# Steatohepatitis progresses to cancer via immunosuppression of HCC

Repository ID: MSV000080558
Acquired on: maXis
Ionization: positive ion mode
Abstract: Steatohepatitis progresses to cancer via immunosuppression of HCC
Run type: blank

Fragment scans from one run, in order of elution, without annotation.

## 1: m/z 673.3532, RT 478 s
[98.9824 14], [109.0301 10], [155.0164 7], [171.0080 10], [173.0201 18], [207.0054 29], [243.0251 28], [244.0304 6]
[267.1519 8], [271.1452 6], [281.0424 25], [316.2694 7], [317.0638 100], [318.0732 11], [339.2946 9], [355.2393 16]
[385.1693 6], [537.0916 11], [623.1064 6], [655.3362 8], [670.1673 8], [671.4453 7]

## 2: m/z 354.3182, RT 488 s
[77.0102 14], [81.0685 15], [99.1139 18], [116.9129 18], [138.1030 14], [157.0945 14], [209.0619 15], [231.0439 17]
[257.2597 16], [281.1670 14], [307.2656 17], [313.2885 23], [315.2389 15], [316.1710 15], [323.7512 17], [329.9289 15]
[331.1452 20], [331.3010 81], [338.2910 28], [345.1827 15], [352.1627 15], [354.3203 100]

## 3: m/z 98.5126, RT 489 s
[77.0023 8], [79.0023 13], [82.9994 14], [86.9775 20], [87.0042 100], [88.0027 37], [95.9905 9], [96.0083 43]
[97.0056 15]

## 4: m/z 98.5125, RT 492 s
[77.9993 21], [86.9497 18], [87.0045 100], [88.0035 18], [95.0113 12], [96.0074 82], [97.0120 9]

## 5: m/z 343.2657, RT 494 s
[77.0070 17], [95.0169 40], [95.0846 13], [107.0843 11], [139.8890 11], [208.9641 13], [245.0369 18], [257.1489 12]
[266.0696 20], [269.2490 17], [285.1938 11], [291.2682 14], [319.1516 13], [320.9095 18], [322.2403 17], [325.2480 21]
[327.2692 49], [331.7522 12], [332.7482 14], [333.1931 13], [341.2541 51], [343.2670 100]

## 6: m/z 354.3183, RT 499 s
[77.0066 14], [95.0182 15], [107.0536 13], [117.0668 18], [131.0925 19], [140.1452 11], [145.1066 13], [151.9385 14]
[217.0385 15], [217.1172 14], [230.1400 11], [243.0502 14], [253.1553 12], [267.2107 14], [286.1760 16], [290.9328 11]
[313.2940 29], [331.3008 100], [332.3138 18], [333.7486 23], [349.3152 17], [354.3190 79]

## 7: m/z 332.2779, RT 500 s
[83.0462 65], [85.0231 74], [95.0474 70], [141.0873 69], [153.0898 91], [156.1432 57], [167.1104 65], [168.1098 65]
[170.1238 54], [171.0150 98], [174.8976 85], [183.9033 56], [211.2055 89], [219.2142 80], [221.2000 67], [222.9113 56]
[226.8952 78], [277.2192 65], [279.2325 85], [310.1258 65], [313.2396 100], [330.2717 59]

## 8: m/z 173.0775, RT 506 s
[75.9339 3], [116.9675 5], [130.0562 7], [131.9303 15], [140.9809 6], [149.9393 16], [158.9014 4], [173.0780 100]

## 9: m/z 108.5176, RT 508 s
[86.0056 50], [90.9516 62], [97.0099 83], [97.9483 40], [98.0146 85], [106.0368 100]

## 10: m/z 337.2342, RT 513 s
[109.0295 4], [121.0621 5], [123.0426 22], [125.0215 11], [139.0351 35], [152.0812 4], [165.0516 5], [167.0687 6]
[179.0687 21], [180.0716 4], [193.0800 9], [208.1356 4], [221.1501 4], [249.1820 23], [263.1965 4], [272.9039 4]
[291.2003 6], [295.1209 4], [307.9039 4], [335.2171 46], [335.3065 13], [337.2326 100]

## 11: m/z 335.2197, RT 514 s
[121.0633 6], [123.1169 6], [137.0548 8], [139.0334 22], [150.0665 7], [151.0731 13], [165.0543 17], [166.0614 8]
[168.9824 7], [179.0683 51], [192.9073 6], [207.0951 7], [235.1695 6], [249.1819 21], [265.3137 7], [277.1771 7]
[295.1900 8], [313.1550 8], [317.1944 8], [319.2747 7], [333.2156 22], [335.2191 100]

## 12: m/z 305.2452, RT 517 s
[121.0136 8], [137.0092 6], [154.9682 6], [171.0104 6], [195.9538 7], [202.8962 6], [202.9910 6], [215.9045 5]
[219.2032 5], [221.1040 7], [234.9068 5], [237.1864 9], [261.0427 6], [265.0559 9], [269.9211 6], [270.8187 7]
[272.1775 4], [286.1510 9], [293.2198 6], [297.0862 7], [298.9025 6], [305.2409 100]

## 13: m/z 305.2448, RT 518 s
[89.1113 10], [91.0522 5], [113.0627 14], [121.0084 8], [135.0087 8], [135.0258 7], [137.0062 25], [153.0021 8]
[192.9106 9], [239.0937 7], [239.2063 6], [245.9191 8], [247.0082 7], [262.0927 8], [265.8785 7], [273.1589 19]
[281.1715 6], [288.1105 7], [294.9103 9], [298.9511 6], [303.2293 7], [305.2442 100]

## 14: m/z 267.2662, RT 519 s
[95.0841 35], [109.1043 35], [136.0589 11], [158.9932 8], [159.0943 9], [160.0015 9], [173.0557 9], [179.1270 14]
[189.0250 9], [202.8936 24], [203.1378 43], [204.1343 10], [212.1449 56], [212.8612 15], [220.9056 14], [221.1174 12]
[221.1491 100], [223.1446 9], [229.0365 9], [233.1577 13], [235.1638 27], [267.2685 17]

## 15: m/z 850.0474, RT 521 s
[184.0711 22], [221.0487 7], [332.2165 9], [392.9917 7], [420.9537 7], [421.2167 7], [429.1021 7], [434.9785 7]
[464.2367 10], [543.9590 10], [563.9753 10], [593.2217 7], [633.3954 7], [645.0236 7], [655.9795 11], [675.9816 15]
[802.4485 8], [808.0023 100], [809.0070 27], [846.6413 9], [847.3809 11], [850.0521 38]

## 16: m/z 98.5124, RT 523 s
[77.0059 15], [78.0007 7], [79.0023 15], [82.0015 8], [87.0053 100], [88.0051 12], [95.0109 8], [96.0098 77]
[97.0079 44]

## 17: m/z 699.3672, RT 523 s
[81.0710 7], [95.0836 6], [137.1288 4], [184.0747 14], [186.0739 5], [236.9483 5], [255.1150 4], [272.0752 4]
[321.2433 7], [373.7694 5], [383.2719 6], [397.0967 6], [399.2458 14], [420.9462 5], [426.0481 4], [439.3394 100]
[440.3457 27], [441.3177 5], [441.3489 7], [680.3691 4], [696.4559 5], [697.3499 5]

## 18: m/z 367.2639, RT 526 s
[141.9949 14], [143.0530 14], [153.0019 12], [167.1098 15], [185.0975 13], [201.0207 12], [201.1459 16], [238.0965 15]
[241.9621 12], [249.1455 14], [282.2192 13], [287.1163 12], [289.1026 12], [300.0523 12], [339.6667 14], [347.2682 14]
[348.3277 12], [355.2209 15], [365.1356 22], [365.2467 21], [365.7583 17], [367.2668 100]

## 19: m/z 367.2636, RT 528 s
[126.0456 8], [132.9623 8], [153.8112 10], [155.0325 8], [156.0699 8], [167.0718 11], [210.9739 13], [233.0341 8]
[245.0651 8], [247.0887 10], [296.1470 9], [317.8763 12], [324.7072 8], [327.9742 12], [334.7137 9], [336.2717 9]
[336.7573 10], [359.2795 9], [360.3963 8], [365.1428 11], [365.2447 20], [367.2606 100]

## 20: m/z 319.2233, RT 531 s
[81.0710 4], [88.0771 4], [99.0451 5], [99.0821 2], [109.1022 2], [110.1088 5], [111.1196 3], [115.1336 3]
[116.9697 4], [129.0516 3], [192.1822 3], [201.0368 3], [203.0249 3], [230.1072 3], [237.9905 3], [238.9021 3]
[268.1394 4], [269.1757 4], [287.1511 3], [291.3263 4], [301.9648 4], [319.2254 100]

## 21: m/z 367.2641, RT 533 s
[133.1040 11], [134.0191 12], [207.0987 14], [213.9522 10], [220.0929 11], [227.1267 12], [228.9769 10], [241.9677 14]
[249.0274 10], [265.2500 17], [285.1178 11], [293.1776 11], [296.1445 10], [308.2149 10], [334.8867 11], [335.9422 10]
[336.1287 11], [344.6990 11], [363.2393 10], [365.1411 11], [365.2666 27], [367.2655 100]

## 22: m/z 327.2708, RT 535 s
[77.0074 63], [79.0042 15], [95.0169 31], [95.0850 12], [96.0878 10], [119.0838 10], [127.0747 13], [137.0090 10]
[137.1297 10], [146.0629 10], [165.1082 12], [167.9631 16], [181.1351 10], [205.0653 11], [215.8862 12], [233.8867 10]
[243.8866 10], [262.9002 10], [279.9130 10], [283.2633 21], [285.2707 13], [327.2687 100]

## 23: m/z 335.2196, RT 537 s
[122.0700 13], [123.0778 11], [125.0116 22], [135.0056 21], [141.1229 11], [151.0969 13], [165.0542 50], [166.0628 10]
[179.0665 31], [189.1077 12], [190.0821 14], [227.1808 15], [231.8550 11], [243.0916 13], [276.1324 17], [315.2530 13]
[316.2181 14], [324.2093 13], [333.1954 26], [333.2402 13], [333.2747 14], [335.2200 100]

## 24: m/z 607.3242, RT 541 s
[125.0210 2], [177.1249 5], [184.0719 5], [263.1590 2], [307.2575 2], [313.2662 2], [321.2373 3], [330.8587 2]
[364.9972 2], [395.7680 3], [425.3164 3], [435.7593 3], [440.1964 2], [468.3958 2], [491.1464 3], [570.0438 2]
[587.3491 2], [604.4902 3], [605.3181 3], [605.3871 2], [605.4514 2], [607.3253 100]

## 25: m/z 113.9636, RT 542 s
[81.0200 18], [90.0050 11], [90.9459 19], [94.9423 7], [99.0115 12], [102.0096 19], [102.9482 14], [108.0126 11]
[111.0145 10], [113.9649 100]

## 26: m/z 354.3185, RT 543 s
[78.0034 5], [95.0168 8], [111.1168 9], [121.0950 5], [137.1320 9], [145.1021 6], [147.0818 6], [193.0137 7]
[245.2251 10], [263.2338 18], [264.2772 5], [295.2789 6], [313.2986 6], [314.2879 5], [331.3009 100], [332.3142 20]
[333.3113 6], [341.2726 5], [342.2436 5], [344.2677 5], [349.3159 15], [354.3214 75]

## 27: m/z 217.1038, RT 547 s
[123.9850 6], [133.0663 8], [135.9216 7], [149.0137 13], [152.9420 6], [153.9196 5], [158.9975 6], [166.0004 7]
[169.9565 7], [177.0057 8], [182.1320 10], [185.0380 6], [187.1330 9], [189.9656 7], [195.0071 10], [200.0368 9]
[200.0996 7], [202.1395 10], [212.0047 6], [212.9389 11], [213.1150 11], [217.1027 100]

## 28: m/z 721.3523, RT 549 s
[162.0943 5], [183.9217 5], [184.0706 20], [265.0009 5], [267.2611 5], [268.8812 6], [282.9789 5], [283.0197 56]
[367.2668 6], [378.3094 6], [439.3448 20], [440.3460 9], [441.3437 9], [443.2430 6], [461.3194 17], [465.3594 10]
[551.5178 8], [554.3561 6], [577.4108 5], [583.4925 6], [718.4380 8], [721.3551 100]

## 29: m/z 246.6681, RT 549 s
[105.0756 7], [124.0849 12], [131.0068 8], [147.1142 8], [167.0550 9], [181.9791 7], [184.1034 11], [185.1274 11]
[194.1311 25], [203.1402 23], [212.0631 9], [212.1437 100], [212.8414 8], [221.1500 95], [222.1536 8], [222.9804 7]
[224.1509 26], [227.9369 7], [233.1568 15], [240.9212 11], [245.0749 16], [245.1027 17]

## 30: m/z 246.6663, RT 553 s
[84.9607 7], [96.0059 10], [116.9711 7], [124.0434 7], [124.0827 6], [165.9054 6], [177.1123 7], [194.1320 18]
[203.1401 28], [204.9310 6], [205.0136 13], [206.7925 6], [207.1338 7], [212.1449 86], [212.1884 10], [213.1446 8]
[221.1488 100], [222.1554 11], [224.1542 14], [231.0995 12], [234.0082 6], [245.0929 8]
